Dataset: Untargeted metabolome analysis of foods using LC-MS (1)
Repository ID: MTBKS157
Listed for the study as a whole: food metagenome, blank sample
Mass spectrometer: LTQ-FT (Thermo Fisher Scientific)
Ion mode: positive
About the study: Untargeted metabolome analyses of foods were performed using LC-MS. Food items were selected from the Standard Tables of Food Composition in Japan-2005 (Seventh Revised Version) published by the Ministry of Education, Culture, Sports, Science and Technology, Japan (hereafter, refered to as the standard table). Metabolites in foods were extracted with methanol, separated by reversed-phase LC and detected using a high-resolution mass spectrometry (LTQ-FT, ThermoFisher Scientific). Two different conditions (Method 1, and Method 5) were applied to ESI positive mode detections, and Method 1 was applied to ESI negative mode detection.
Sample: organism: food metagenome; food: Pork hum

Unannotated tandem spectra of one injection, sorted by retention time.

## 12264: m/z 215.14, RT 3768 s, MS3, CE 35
- 106.96	6
- 136.91	6
- 145.07	16
- 146.93	13
- 149.12	6
- 152.80	4
- 169.03	30
- 172.98	51
- 185.02	8
- 187.16	77
- 190.93	4
- 197.01	100

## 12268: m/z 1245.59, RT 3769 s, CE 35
- 348.04	79
- 380.30	64
- 792.86	40
- 811.41	75
- 825.66	36
- 909.01	100
- 985.53	88
- 1213.73	70

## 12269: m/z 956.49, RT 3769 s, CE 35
- 371.45	9
- 565.25	10
- 581.21	13
- 594.57	14
- 660.63	16
- 857.60	9
- 882.31	100
- 914.11	66
- 915.71	11
- 918.30	15
- 928.48	26
- 938.19	38

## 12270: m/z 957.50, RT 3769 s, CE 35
- 439.32	64
- 598.04	31
- 763.44	29
- 796.04	100
- 803.56	81
- 899.90	59

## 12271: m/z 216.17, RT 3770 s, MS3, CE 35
- 144.72	11
- 155.12	18
- 170.16	15
- 171.54	25
- 187.17	32
- 188.12	100
- 198.18	79
- 214.32	22

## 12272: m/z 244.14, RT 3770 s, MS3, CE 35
- 131.87	12
- 149.06	71
- 159.11	5
- 160.12	5
- 164.93	19
- 165.98	10
- 175.73	24
- 198.05	26
- 202.19	20
- 216.20	100
- 226.09	14

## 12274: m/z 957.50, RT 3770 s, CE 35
- 357.34	19
- 403.08	17
- 421.64	36
- 423.76	4
- 439.22	54
- 535.52	4
- 579.36	6
- 581.06	15
- 597.44	100
- 614.88	39
- 672.85	10
- 687.28	15
- 692.90	13
- 773.79	9
- 795.20	7

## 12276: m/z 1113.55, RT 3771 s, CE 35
- 936.21	100

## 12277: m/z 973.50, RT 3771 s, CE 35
- 419.62	22
- 455.34	27
- 490.15	7
- 612.06	11
- 613.25	18
- 645.43	20
- 671.06	8
- 917.56	100
- 929.19	5

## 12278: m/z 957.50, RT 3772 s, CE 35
- 594.16	100
- 596.41	45
- 597.24	46
- 603.90	46
- 668.25	9
- 899.59	28

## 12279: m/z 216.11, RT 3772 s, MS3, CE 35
- 121.87	12
- 147.53	17
- 170.11	24
- 172.91	15
- 174.29	35
- 188.17	67
- 198.03	100
- 200.31	23

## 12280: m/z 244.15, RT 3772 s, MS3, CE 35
- 133.19	18
- 148.88	35
- 164.83	9
- 169.94	14
- 188.28	13
- 201.04	6
- 216.04	100
- 226.11	13

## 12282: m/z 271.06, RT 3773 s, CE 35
- 145.00	13
- 148.82	9
- 150.01	23
- 152.91	63
- 153.91	55
- 154.91	6
- 159.02	16
- 160.06	8
- 170.10	7
- 186.90	7
- 188.32	10
- 215.25	19
- 216.13	100
- 226.11	19
- 243.09	9
- 244.13	92
- 245.15	5
- 254.20	51
- 255.18	6

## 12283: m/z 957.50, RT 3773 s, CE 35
- 378.43	22
- 439.51	67
- 482.02	16
- 551.36	25
- 579.34	31
- 595.31	46
- 597.50	77
- 614.99	92
- 632.97	23
- 687.34	100
- 712.46	79
- 795.32	76
- 809.58	7
- 811.00	17
- 813.69	21
- 830.79	10
- 847.75	14
- 860.02	12
- 939.62	5
- 941.18	22

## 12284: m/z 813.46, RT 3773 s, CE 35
- 275.29	8
- 302.82	14
- 320.83	18
- 365.31	9
- 381.24	7
- 391.20	22
- 409.42	8
- 421.50	56
- 439.34	57
- 457.30	100
- 571.57	6
- 597.44	20
- 615.24	90
- 633.38	6
- 665.01	5
- 712.49	7
- 751.00	12
- 795.47	5

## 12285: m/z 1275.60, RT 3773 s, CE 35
- 607.34	37
- 666.91	5
- 1121.65	100
- 1189.28	21
- 1189.98	15

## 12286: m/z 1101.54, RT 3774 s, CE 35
- 892.44	100
- 1003.84	33
- 1057.82	66

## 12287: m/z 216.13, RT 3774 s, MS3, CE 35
- 119.91	8
- 129.47	9
- 147.15	22
- 147.91	5
- 168.85	7
- 170.14	23
- 174.04	19
- 186.97	6
- 188.14	19
- 198.09	100
- 201.06	18
- 213.96	5

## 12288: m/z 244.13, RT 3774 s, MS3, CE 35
- 87.47	26
- 98.94	11
- 131.06	4
- 144.75	7
- 149.67	27
- 160.08	38
- 165.97	37
- 176.07	6
- 197.25	5
- 216.03	100
- 226.33	13
- 227.23	10

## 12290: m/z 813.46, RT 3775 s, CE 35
- 273.10	4
- 331.41	4
- 351.19	6
- 403.48	5
- 421.37	26
- 439.37	45
- 457.40	56
- 579.46	6
- 597.43	39
- 615.48	100
- 632.80	11
- 633.40	9
- 747.66	4
- 777.74	5
- 794.74	5

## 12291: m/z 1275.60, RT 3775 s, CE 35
- 464.95	23
- 517.54	19
- 584.22	20
- 660.67	55
- 811.15	39
- 883.49	8
- 937.33	26
- 944.71	9
- 977.47	11
- 1031.27	8
- 1043.11	60
- 1059.17	79
- 1159.17	100
- 1190.86	6
- 1256.91	14
- 1257.61	37
- 1258.40	26
- 1260.58	78
- 1272.36	25

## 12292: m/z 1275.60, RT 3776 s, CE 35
- 565.40	45
- 718.50	30
- 922.55	17
- 945.64	44
- 960.79	50
- 1003.29	100
- 1044.36	21
- 1084.93	56
- 1216.46	51
- 1227.37	79

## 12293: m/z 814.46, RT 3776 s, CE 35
- 262.30	11
- 277.32	8
- 303.35	11
- 338.84	9
- 382.14	6
- 421.29	12
- 422.54	9
- 439.39	51
- 440.30	13
- 457.31	54
- 458.34	31
- 487.62	7
- 525.35	14
- 544.42	7
- 579.49	13
- 580.52	4
- 597.48	20
- 598.31	63
- 615.33	98
- 616.37	100
- 633.60	15
- 634.50	11
- 795.40	10

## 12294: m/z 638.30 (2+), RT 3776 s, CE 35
- 284.10	21
- 287.15	29
- 305.89	29
- 313.49	31
- 367.35	100
- 368.28	34
- 456.50	31
- 458.11	46
- 507.10	63
- 509.18	29
- 519.81	8
- 524.23	7
- 535.25	18
- 578.37	93
- 620.02	6
- 855.05	29
- 1044.45	7
- 1092.45	29
- 1143.75	12
- 1145.63	13

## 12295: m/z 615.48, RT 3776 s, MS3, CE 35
- 217.68	10
- 273.18	8
- 283.12	6
- 297.43	9
- 299.19	31
- 311.28	4
- 319.49	7
- 345.71	4
- 363.03	11
- 421.48	39
- 439.09	20
- 439.80	11
- 447.01	5
- 569.78	12
- 579.45	55
- 597.44	100

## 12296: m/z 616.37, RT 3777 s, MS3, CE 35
- 212.11	19
- 257.29	56
- 310.30	100
- 351.17	38
- 364.47	24
- 421.52	93
- 422.59	29
- 438.56	65
- 456.53	19
- 461.84	28
- 597.19	73

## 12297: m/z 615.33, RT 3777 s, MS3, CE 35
- 263.50	9
- 271.32	42
- 323.27	60
- 363.51	82
- 421.33	100
- 561.39	46
- 579.55	11
- 597.41	39

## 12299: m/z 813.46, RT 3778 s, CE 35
- 421.47	28
- 439.38	52
- 457.37	76
- 579.31	11
- 597.33	30
- 615.32	100
- 632.97	25
- 633.58	5
- 650.68	5
- 802.93	5

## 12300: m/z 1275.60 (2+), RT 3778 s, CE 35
- 1829.62	9
- 1858.02	20
- 1881.94	19
- 1893.88	12
- 1902.16	11
- 1905.10	14
- 1907.71	13
- 1912.45	9
- 1914.94	17
- 1916.91	9
- 1934.42	12
- 1937.71	39
- 1943.81	66
- 1951.32	18
- 1956.97	46
- 1959.98	26
- 1964.68	34
- 1970.93	28
- 1971.86	56
- 1973.75	18
- 1975.89	43
- 1977.88	9
- 1982.62	23
- 1987.91	31
- 1989.48	25
- 1993.55	16
- 1996.00	100
- 1997.31	34

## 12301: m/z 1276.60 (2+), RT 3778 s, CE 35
- 1854.28	8
- 1884.83	33
- 1899.15	7
- 1905.78	14
- 1906.58	7
- 1907.83	6
- 1909.70	14
- 1918.32	5
- 1918.92	9
- 1924.77	44
- 1931.66	12
- 1941.57	72
- 1947.48	66
- 1954.61	100
- 1955.77	5
- 1956.84	30
- 1960.50	12
- 1965.19	6
- 1965.99	7
- 1966.69	34
- 1968.73	35
- 1972.51	17
- 1977.39	12
- 1984.40	6
- 1985.15	7
- 1987.33	6
- 1996.27	66
- 1998.17	51

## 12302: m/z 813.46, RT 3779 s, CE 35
- 381.31	5
- 421.27	23
- 439.33	51
- 457.25	69
- 458.37	12
- 579.50	6
- 597.34	25
- 615.30	100
- 616.42	10
- 633.11	27

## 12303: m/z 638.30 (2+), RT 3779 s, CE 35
- 171.83	20
- 196.20	46
- 280.39	29
- 287.34	23
- 349.70	99
- 367.91	100
- 368.83	26
- 373.66	11
- 406.18	23
- 410.65	86
- 414.33	13
- 436.56	29
- 462.60	33
- 463.37	54
- 464.67	34
- 500.86	54
- 502.30	17
- 532.01	41
- 580.70	41
- 610.45	62
- 620.68	92
- 795.36	95
- 826.50	29
- 828.66	44
- 903.72	29
- 1077.07	20

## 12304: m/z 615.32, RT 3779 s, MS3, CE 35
- 203.23	4
- 220.72	6
- 233.13	11
- 237.23	13
- 249.39	6
- 261.14	6
- 263.21	18
- 349.16	8
- 351.42	14
- 369.58	4
- 379.25	16
- 399.57	13
- 403.47	6
- 419.74	14
- 421.37	39
- 427.62	12
- 439.38	38
- 441.73	4
- 455.81	6
- 457.46	14
- 487.35	6
- 537.37	4
- 579.60	28
- 597.40	100
- 598.81	29

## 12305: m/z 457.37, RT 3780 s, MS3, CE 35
- 139.31	4
- 189.31	12
- 193.19	15
- 219.05	18
- 243.40	6
- 245.06	11
- 246.99	9
- 251.25	33
- 285.46	17
- 303.20	8
- 317.33	10
- 321.46	8
- 341.25	18
- 381.51	5
- 399.48	5
- 403.05	6
- 403.85	7
- 409.69	8
- 411.52	6
- 420.79	8
- 421.46	36
- 439.37	100

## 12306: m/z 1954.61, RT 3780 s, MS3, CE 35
- 1761.47	9
- 1776.71	10
- 1788.46	12
- 1810.01	14
- 1834.89	11
- 1848.31	22
- 1849.89	78
- 1853.08	10
- 1865.41	35
- 1872.02	15
- 1873.39	42
- 1876.05	11
- 1876.76	62
- 1886.78	12
- 1896.23	38
- 1899.51	13
- 1900.21	99
- 1902.55	13
- 1908.08	14
- 1915.64	7
- 1917.57	47
- 1919.39	14
- 1921.98	65
- 1931.62	29
- 1933.83	100
- 1947.38	14
- 1950.21	18
- 1954.91	83

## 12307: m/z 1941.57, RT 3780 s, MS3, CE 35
- 1623.82	11
- 1808.20	21
- 1821.84	9
- 1829.47	73
- 1850.96	51
- 1862.60	11
- 1870.75	50
- 1873.67	98
- 1883.16	15
- 1885.38	8
- 1886.27	51
- 1891.28	13
- 1897.61	54
- 1903.15	69
- 1908.98	100
- 1910.18	44
- 1918.54	12
- 1921.97	28
- 1924.36	34
- 1925.55	14
- 1927.96	14
- 1928.98	10
- 1930.55	27
- 1932.05	9
- 1935.32	17
- 1937.34	33
- 1938.43	13
- 1941.58	22

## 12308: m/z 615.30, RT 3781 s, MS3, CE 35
- 203.25	8
- 245.40	25
- 273.25	10
- 281.13	13
- 302.81	6
- 323.05	9
- 331.16	11
- 337.23	18
- 351.07	15
- 363.33	17
- 379.28	15
- 421.34	100
- 433.73	33
- 439.37	12
- 457.24	13
- 579.19	46
- 579.91	38
- 597.49	37

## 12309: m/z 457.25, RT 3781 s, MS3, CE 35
- 135.17	8
- 219.33	8
- 246.71	6
- 257.34	6
- 271.19	4
- 272.30	4
- 329.19	5
- 381.47	10
- 409.43	21
- 411.42	9
- 421.41	62
- 427.37	15
- 439.30	100

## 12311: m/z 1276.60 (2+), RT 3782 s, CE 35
- 1808.43	6
- 1832.09	17
- 1863.32	9
- 1868.87	12
- 1902.92	5
- 1925.84	14
- 1932.43	11
- 1933.19	7
- 1941.28	10
- 1944.10	14
- 1948.02	18
- 1951.57	100
- 1963.74	34
- 1966.84	15
- 1967.70	63
- 1978.88	7
- 1984.03	6
- 1987.81	5
- 1992.21	15
- 1994.78	11
- 1995.46	7
- 1997.03	17
- 1998.70	5

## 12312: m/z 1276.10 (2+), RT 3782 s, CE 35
- 1856.51	9
- 1885.39	9
- 1886.20	20
- 1915.58	11
- 1919.64	10
- 1920.89	13
- 1933.21	7
- 1934.22	14
- 1936.10	92
- 1948.64	9
- 1950.36	9
- 1952.05	100
- 1955.19	48
- 1957.17	13
- 1963.64	65
- 1967.20	79
- 1968.69	14
- 1969.54	13
- 1974.25	9
- 1982.36	6
- 1986.93	46
- 1990.23	9
- 1990.95	47
- 1992.70	25
- 1994.57	7
- 1996.50	72
- 1997.49	48
- 1998.74	9

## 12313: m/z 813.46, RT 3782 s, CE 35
- 381.37	9
- 421.35	22
- 439.35	51
- 457.32	85
- 579.41	10
- 597.32	35
- 615.31	100
- 632.98	20

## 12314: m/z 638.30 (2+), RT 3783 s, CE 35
- 186.33	100
- 281.19	30
- 302.32	76
- 462.34	38
- 464.17	73
- 533.63	56
- 584.16	60
- 590.63	50
- 602.25	59
- 604.11	24
- 620.25	33
- 674.02	56
- 1129.08	69

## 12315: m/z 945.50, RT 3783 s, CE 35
- 403.13	6
- 421.21	38
- 421.84	7
- 423.40	5
- 439.29	60
- 457.22	50
- 552.62	5
- 571.27	10
- 579.32	6
- 582.18	5
- 588.97	13
- 595.52	5
- 597.24	29
- 615.23	100
- 633.27	7
- 729.60	4
- 747.09	9

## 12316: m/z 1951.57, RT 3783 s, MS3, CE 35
- 1714.64	5
- 1783.90	7
- 1801.29	10
- 1835.22	6
- 1845.78	5
- 1870.77	15
- 1873.60	8
- 1876.43	26
- 1890.30	15
- 1893.25	17
- 1895.53	20
- 1906.12	5
- 1908.13	18
- 1913.74	31
- 1915.22	9
- 1917.72	7
- 1923.92	7
- 1924.76	7
- 1936.08	91
- 1939.47	13
- 1940.15	14
- 1941.56	43
- 1947.13	30
- 1950.02	100

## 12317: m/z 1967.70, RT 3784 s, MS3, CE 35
- 1560.20	4
- 1735.23	6
- 1773.23	13
- 1805.35	6
- 1835.56	10
- 1836.80	7
- 1843.34	8
- 1896.45	4
- 1907.72	8
- 1916.26	77
- 1919.04	12
- 1924.94	57
- 1930.31	5
- 1931.43	8
- 1934.67	16
- 1938.67	6
- 1940.77	4
- 1944.11	4
- 1945.41	10
- 1946.72	100
- 1951.09	7
- 1952.19	53
- 1956.67	6
- 1957.92	12
- 1958.88	28
- 1963.54	29
- 1965.72	25

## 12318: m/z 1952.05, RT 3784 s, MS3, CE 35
- 1781.55	6
- 1864.45	10
- 1874.29	5
- 1889.31	6
- 1910.75	6
- 1912.48	10
- 1917.19	10
- 1925.97	100
- 1929.88	29
- 1934.40	48
- 1938.52	5
- 1946.33	8
- 1948.18	5

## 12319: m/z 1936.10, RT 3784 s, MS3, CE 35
- 1749.71	24
- 1754.12	18
- 1791.19	11
- 1815.32	11
- 1819.27	11
- 1827.07	7
- 1844.96	11
- 1853.51	22
- 1865.42	26
- 1866.77	100
- 1870.79	33
- 1873.19	7
- 1877.95	39
- 1885.77	28
- 1890.91	7
- 1896.42	11
- 1898.83	20
- 1899.89	6
- 1903.93	20
- 1909.25	9
- 1911.32	8
- 1912.61	22
- 1915.29	9
- 1924.85	14
- 1927.78	36
- 1929.37	9
- 1932.29	13
- 1936.11	20

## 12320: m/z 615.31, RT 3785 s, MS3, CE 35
- 195.07	8
- 245.26	5
- 269.52	7
- 283.23	5
- 311.44	10
- 317.17	4
- 351.25	24
- 365.27	7
- 367.18	7
- 379.42	4
- 395.42	7
- 405.20	6
- 409.56	5
- 421.45	44
- 439.43	21
- 445.39	6
- 457.40	5
- 543.38	5
- 561.69	11
- 567.69	5
- 579.59	35
- 597.38	100

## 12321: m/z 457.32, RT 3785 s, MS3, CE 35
- 170.91	6
- 191.07	7
- 195.10	7
- 263.25	6
- 299.63	13
- 311.46	12
- 317.15	8
- 351.22	5
- 381.24	7
- 399.56	8
- 411.44	8
- 421.41	53
- 439.46	100

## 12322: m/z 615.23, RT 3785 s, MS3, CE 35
- 315.83	12
- 365.13	12
- 421.68	54
- 439.42	41
- 536.06	10
- 579.28	92
- 597.35	100

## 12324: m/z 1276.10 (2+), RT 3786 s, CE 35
- 1408.92	5
- 1834.22	5
- 1896.12	6
- 1899.96	14
- 1905.11	8
- 1908.86	11
- 1939.89	7
- 1941.25	100
- 1950.20	40
- 1954.23	21
- 1957.23	26
- 1959.55	9
- 1963.10	29
- 1966.91	6
- 1967.59	7
- 1970.57	69
- 1975.01	5
- 1976.86	6
- 1977.99	6
- 1982.13	5
- 1989.39	13
- 1992.79	59
- 1994.68	11
- 1995.43	23
- 1996.56	18
- 1997.71	47
- 1998.53	57
- 1999.98	18
